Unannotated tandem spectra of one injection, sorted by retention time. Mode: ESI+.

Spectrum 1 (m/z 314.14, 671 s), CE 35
117.02 [75], 135.03 [1000], 268.02 [15], 269.15 [12], 270.17 [14]
272.88 [25], 278.31 [77], 278.92 [151], 285.98 [37], 294.72 [14]
295.99 [284], 296.78 [821], 304.82 [14]

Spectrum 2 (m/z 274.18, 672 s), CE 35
100.16 [12], 114.09 [1000], 147.11 [19], 153.19 [11], 196.12 [21]
238.19 [11], 256.00 [39], 257.14 [26]

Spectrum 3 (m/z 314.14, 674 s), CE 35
114.28 [22], 117.05 [79], 134.98 [1000], 152.07 [19], 250.24 [28]
268.20 [55], 269.53 [33], 272.83 [58], 278.21 [44], 278.90 [213]
286.04 [82], 295.19 [44], 296.17 [491], 296.87 [944]

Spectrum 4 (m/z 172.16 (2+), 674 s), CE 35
55.05 [23], 72.11 [15], 89.08 [12], 126.20 [28], 130.18 [23]
142.72 [117], 144.07 [12], 154.07 [17], 163.71 [1000], 227.21 [23]
255.15 [111], 272.27 [120], 326.30 [16]

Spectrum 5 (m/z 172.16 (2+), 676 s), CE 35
55.12 [19], 72.05 [17], 126.04 [29], 130.08 [27], 142.66 [138]
149.01 [10], 154.13 [22], 159.10 [11], 163.66 [1000], 227.23 [20]
255.15 [104], 272.21 [109], 326.28 [11]

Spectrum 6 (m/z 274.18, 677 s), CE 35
100.15 [16], 114.13 [1000], 147.18 [12], 196.13 [32], 228.00 [14]
246.07 [18], 256.11 [28], 257.15 [21], 265.44 [13]

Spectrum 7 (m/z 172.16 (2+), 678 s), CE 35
55.11 [23], 72.16 [15], 126.03 [20], 130.07 [25], 142.70 [127]
154.08 [24], 159.15 [12], 163.70 [1000], 227.35 [15], 255.21 [117]
272.25 [121], 326.29 [23]

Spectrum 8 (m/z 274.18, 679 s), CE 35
100.16 [18], 114.08 [1000], 147.11 [16], 196.04 [31], 228.09 [21]
246.05 [15], 256.00 [38], 257.15 [27]

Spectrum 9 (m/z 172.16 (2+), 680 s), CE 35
55.12 [24], 72.17 [14], 89.08 [12], 126.06 [19], 130.06 [27]
142.65 [131], 154.05 [24], 163.77 [1000], 227.30 [18], 255.17 [108]
272.24 [118], 326.31 [13]

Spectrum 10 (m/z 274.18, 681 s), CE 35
100.18 [15], 114.08 [1000], 147.09 [19], 153.10 [16], 196.18 [36]
227.96 [16], 246.12 [17], 256.07 [41], 257.12 [29], 264.99 [10]

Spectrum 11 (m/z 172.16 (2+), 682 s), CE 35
55.06 [22], 72.12 [17], 126.09 [16], 130.05 [14], 142.70 [134]
154.16 [22], 159.15 [11], 163.66 [1000], 227.19 [21], 255.10 [112]
272.23 [107], 326.27 [15]

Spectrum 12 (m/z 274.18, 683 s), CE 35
100.15 [26], 114.07 [1000], 147.12 [17], 153.16 [16], 196.10 [42]
228.17 [13], 229.14 [10], 246.03 [25], 256.02 [41], 257.15 [26]

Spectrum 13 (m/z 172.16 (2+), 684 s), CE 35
55.03 [25], 72.11 [15], 126.14 [17], 130.16 [20], 142.65 [133]
154.09 [22], 163.67 [1000], 227.35 [17], 255.10 [112], 272.26 [121]
326.29 [11]

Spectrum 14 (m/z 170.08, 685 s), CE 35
84.05 [14], 109.95 [123], 142.06 [29], 152.09 [1000]

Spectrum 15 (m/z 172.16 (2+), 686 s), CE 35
55.10 [28], 72.10 [17], 126.04 [12], 130.20 [13], 142.66 [127]
154.10 [15], 163.69 [1000], 227.26 [24], 255.14 [115], 272.23 [127]
326.28 [15]

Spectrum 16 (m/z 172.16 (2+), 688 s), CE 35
55.08 [29], 72.11 [21], 126.16 [13], 130.13 [13], 142.60 [127]
154.13 [23], 163.69 [1000], 227.24 [24], 255.23 [116], 272.29 [126]
326.39 [18]

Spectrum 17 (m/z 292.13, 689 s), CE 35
118.01 [509], 129.98 [274], 147.08 [1000], 163.12 [15], 164.06 [31]
244.12 [116], 246.08 [16], 247.06 [31], 256.45 [16], 257.11 [13]
261.01 [118], 274.24 [97], 275.14 [277]

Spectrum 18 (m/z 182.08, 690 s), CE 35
136.08 [265], 137.14 [24], 139.08 [14], 139.95 [11], 142.00 [150]
163.07 [11], 165.05 [1000], 166.04 [87]

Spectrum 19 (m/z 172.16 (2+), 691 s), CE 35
55.05 [24], 72.16 [15], 126.09 [18], 142.61 [127], 154.06 [13]
163.74 [1000], 227.23 [20], 255.15 [110], 272.28 [119], 326.38 [17]

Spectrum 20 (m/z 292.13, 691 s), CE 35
118.09 [535], 129.24 [13], 130.07 [240], 147.09 [1000], 164.07 [26]
244.16 [96], 246.03 [19], 247.04 [32], 257.17 [11], 261.05 [106]
274.03 [72], 275.15 [264]

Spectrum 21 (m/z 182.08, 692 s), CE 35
136.07 [265], 137.11 [26], 139.09 [14], 140.01 [12], 141.97 [162]
163.12 [15], 165.08 [1000], 166.09 [86]

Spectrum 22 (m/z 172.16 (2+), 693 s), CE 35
55.02 [21], 72.14 [14], 126.14 [11], 142.58 [132], 154.14 [15]
163.73 [1000], 227.28 [17], 255.18 [98], 272.26 [119], 326.35 [19]

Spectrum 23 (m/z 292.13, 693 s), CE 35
118.04 [531], 130.00 [271], 147.04 [1000], 164.21 [26], 244.12 [105]
246.12 [13], 247.20 [33], 257.07 [18], 261.18 [81], 274.05 [60]
275.12 [265]

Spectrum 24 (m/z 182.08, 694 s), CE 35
123.17 [11], 136.13 [263], 137.12 [24], 139.04 [13], 139.97 [15]
141.99 [197], 163.06 [17], 165.08 [1000], 166.16 [91]

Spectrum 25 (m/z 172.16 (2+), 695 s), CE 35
55.09 [20], 72.00 [18], 126.14 [16], 130.08 [10], 142.67 [139]
154.11 [13], 163.69 [1000], 227.19 [17], 255.14 [129], 272.31 [125]
326.32 [17]

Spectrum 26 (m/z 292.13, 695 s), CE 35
118.15 [536], 129.43 [21], 130.06 [242], 147.09 [1000], 164.14 [33]
244.02 [122], 246.22 [19], 247.18 [29], 257.25 [19], 261.12 [101]
274.05 [63], 275.11 [299]

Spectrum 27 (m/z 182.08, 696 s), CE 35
136.07 [255], 165.02 [1000]

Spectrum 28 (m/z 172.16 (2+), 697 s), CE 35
55.13 [19], 72.14 [15], 126.06 [16], 142.63 [126], 154.07 [10]
159.27 [10], 163.73 [1000], 227.22 [18], 255.13 [120], 272.25 [121]
326.36 [18]

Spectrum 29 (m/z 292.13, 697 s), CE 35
83.99 [18], 118.07 [587], 129.99 [271], 147.08 [1000], 164.08 [33]
244.13 [114], 245.91 [21], 247.12 [39], 256.56 [14], 257.22 [14]
261.20 [90], 274.04 [97], 275.20 [351], 282.88 [12]

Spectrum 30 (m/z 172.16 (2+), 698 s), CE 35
55.09 [26], 72.11 [14], 126.16 [13], 142.67 [137], 154.09 [16]
159.17 [11], 163.69 [1000], 227.30 [23], 255.14 [112], 272.25 [131]
326.25 [15]

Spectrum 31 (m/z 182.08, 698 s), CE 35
136.09 [212], 165.06 [1000]

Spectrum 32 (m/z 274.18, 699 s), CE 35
85.10 [12], 100.05 [1000], 114.20 [481], 147.21 [12], 196.20 [26]
228.08 [14], 256.02 [31], 257.09 [45], 265.27 [11]

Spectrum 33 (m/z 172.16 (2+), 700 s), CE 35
55.05 [23], 72.02 [18], 126.14 [15], 142.61 [115], 154.07 [14]
163.71 [1000], 227.28 [25], 255.15 [113], 272.23 [115], 326.36 [18]

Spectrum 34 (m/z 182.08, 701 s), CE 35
136.08 [256], 165.03 [1000]

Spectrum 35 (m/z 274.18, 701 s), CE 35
85.15 [13], 100.11 [1000], 114.09 [292], 196.25 [19], 228.24 [11]
256.00 [20], 257.20 [37]

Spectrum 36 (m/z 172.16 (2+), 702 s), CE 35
54.98 [21], 72.09 [18], 142.65 [115], 154.06 [13], 163.72 [1000]
227.34 [18], 255.16 [106], 272.22 [129], 326.27 [12]

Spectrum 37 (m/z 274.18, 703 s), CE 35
85.16 [12], 100.08 [1000], 114.12 [263], 196.25 [19], 256.20 [25]
257.19 [22]

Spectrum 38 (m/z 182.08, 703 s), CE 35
136.08 [272], 165.03 [1000]

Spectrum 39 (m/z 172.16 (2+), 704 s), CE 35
55.13 [24], 72.06 [17], 126.17 [13], 142.67 [139], 154.09 [15]
163.73 [1000], 227.16 [20], 255.17 [119], 272.22 [134], 326.38 [17]

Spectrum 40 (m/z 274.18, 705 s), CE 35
85.16 [10], 100.07 [1000], 114.10 [246], 196.27 [14], 256.09 [18]
257.10 [26]

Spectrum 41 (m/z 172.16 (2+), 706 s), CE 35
55.02 [20], 72.05 [21], 126.21 [16], 142.61 [134], 154.08 [11]
163.67 [1000], 227.27 [25], 255.23 [109], 272.29 [131], 326.35 [15]

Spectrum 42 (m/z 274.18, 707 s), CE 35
85.14 [12], 100.09 [1000], 114.10 [255], 196.15 [25], 228.16 [13]
256.03 [25], 257.20 [29]

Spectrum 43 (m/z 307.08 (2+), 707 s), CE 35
130.04 [834], 242.71 [264], 261.16 [34], 269.69 [268], 275.67 [427]
289.07 [93], 298.58 [695], 299.25 [35], 355.09 [1000], 381.04 [56]
409.11 [125], 466.16 [33], 484.08 [685], 538.10 [174]

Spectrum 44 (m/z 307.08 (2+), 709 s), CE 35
129.99 [853], 242.62 [259], 243.25 [53], 269.67 [309], 275.63 [407]
289.24 [50], 298.58 [724], 355.10 [1000], 356.22 [52], 381.00 [68]
409.11 [135], 484.16 [668], 485.12 [63], 538.14 [177]

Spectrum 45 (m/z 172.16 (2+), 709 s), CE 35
55.09 [24], 72.06 [15], 126.10 [16], 142.64 [137], 154.09 [12]
159.27 [12], 163.68 [1000], 227.25 [26], 255.18 [114], 272.23 [132]
326.41 [14]

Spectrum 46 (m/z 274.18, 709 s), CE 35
85.11 [10], 100.08 [1000], 114.19 [453], 147.10 [17], 196.13 [29]
228.20 [18], 244.19 [11], 256.08 [32], 257.13 [41], 264.78 [17]

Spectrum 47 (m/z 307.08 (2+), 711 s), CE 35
130.05 [808], 242.59 [202], 243.30 [51], 261.01 [49], 269.61 [265]
275.69 [428], 298.59 [732], 299.23 [73], 355.07 [1000], 356.19 [70]
381.07 [72], 409.17 [134], 484.09 [641], 538.12 [156]

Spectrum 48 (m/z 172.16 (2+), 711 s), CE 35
55.11 [24], 72.14 [19], 126.10 [13], 142.71 [134], 154.08 [13]
159.14 [10], 163.67 [1000], 227.32 [21], 255.19 [107], 272.30 [131]
326.40 [14]

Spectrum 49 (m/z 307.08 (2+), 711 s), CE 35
130.02 [986], 242.74 [343], 269.71 [344], 275.71 [452], 276.66 [53]
298.66 [979], 355.10 [1000], 356.17 [153], 357.10 [93], 381.04 [68]
409.13 [112], 484.10 [749], 485.14 [106], 538.21 [151]

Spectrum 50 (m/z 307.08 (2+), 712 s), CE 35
130.09 [831], 242.59 [217], 243.19 [75], 269.69 [284], 275.67 [458]
298.53 [758], 299.31 [105], 355.13 [1000], 356.21 [51], 381.12 [63]
409.09 [146], 484.07 [650], 485.11 [89], 538.13 [166]

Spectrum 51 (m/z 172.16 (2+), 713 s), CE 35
55.07 [25], 72.09 [17], 142.64 [137], 159.16 [13], 163.69 [1000]
227.23 [25], 255.16 [117], 272.24 [123], 326.39 [17]

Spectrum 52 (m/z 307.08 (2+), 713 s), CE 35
130.07 [936], 242.59 [200], 243.27 [70], 269.72 [332], 275.69 [448]
298.71 [851], 355.13 [1000], 356.11 [132], 357.16 [45], 381.03 [55]
409.15 [121], 484.12 [612], 485.12 [133], 538.15 [134]

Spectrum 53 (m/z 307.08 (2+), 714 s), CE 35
130.09 [870], 242.72 [306], 269.68 [386], 275.66 [430], 298.55 [782]
299.27 [76], 355.14 [1000], 356.21 [71], 381.11 [65], 409.12 [166]
466.18 [39], 484.07 [673], 485.13 [64], 538.19 [200]

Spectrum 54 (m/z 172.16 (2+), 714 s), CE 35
54.98 [23], 72.11 [17], 126.21 [12], 142.69 [145], 163.66 [1000]
227.30 [21], 255.15 [108], 272.31 [113], 326.30 [12]

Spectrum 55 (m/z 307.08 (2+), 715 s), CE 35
130.13 [923], 131.11 [50], 242.77 [381], 269.70 [330], 275.54 [393]
276.31 [103], 298.66 [939], 355.05 [1000], 356.10 [132], 380.96 [67]
409.06 [143], 484.05 [676], 485.14 [144], 538.11 [135]

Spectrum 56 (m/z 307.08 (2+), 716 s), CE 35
130.02 [846], 242.75 [304], 269.67 [318], 275.68 [457], 289.23 [42]
298.53 [702], 299.25 [85], 355.14 [1000], 356.17 [69], 381.15 [62]
409.09 [116], 484.07 [652], 485.22 [96], 538.17 [157]

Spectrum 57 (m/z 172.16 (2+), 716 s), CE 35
55.10 [23], 72.14 [18], 126.10 [12], 142.66 [140], 159.17 [12]
163.66 [1000], 227.34 [21], 255.22 [109], 272.21 [116], 326.30 [12]

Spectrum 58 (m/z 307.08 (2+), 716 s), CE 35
130.01 [959], 242.77 [337], 269.75 [323], 275.78 [492], 289.18 [78]
298.60 [869], 299.35 [160], 355.13 [1000], 356.16 [137], 381.05 [63]
409.11 [110], 484.09 [705], 485.19 [129], 538.21 [130]

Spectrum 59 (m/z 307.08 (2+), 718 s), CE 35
130.07 [837], 242.60 [238], 243.21 [58], 269.63 [315], 275.59 [362]
288.98 [92], 298.62 [896], 355.11 [1000], 356.14 [51], 381.07 [77]
409.17 [141], 484.12 [638], 485.10 [75], 538.17 [126]

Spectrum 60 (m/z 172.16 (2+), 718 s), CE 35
55.06 [23], 72.06 [19], 142.64 [140], 163.65 [1000], 227.32 [21]
255.14 [115], 272.22 [131]

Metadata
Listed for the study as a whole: Physcomitrium patens, blank sample
Mass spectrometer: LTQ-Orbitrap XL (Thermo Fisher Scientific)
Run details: treatment: control; organism: Physcomitrium patens; strain: Gransden
Study: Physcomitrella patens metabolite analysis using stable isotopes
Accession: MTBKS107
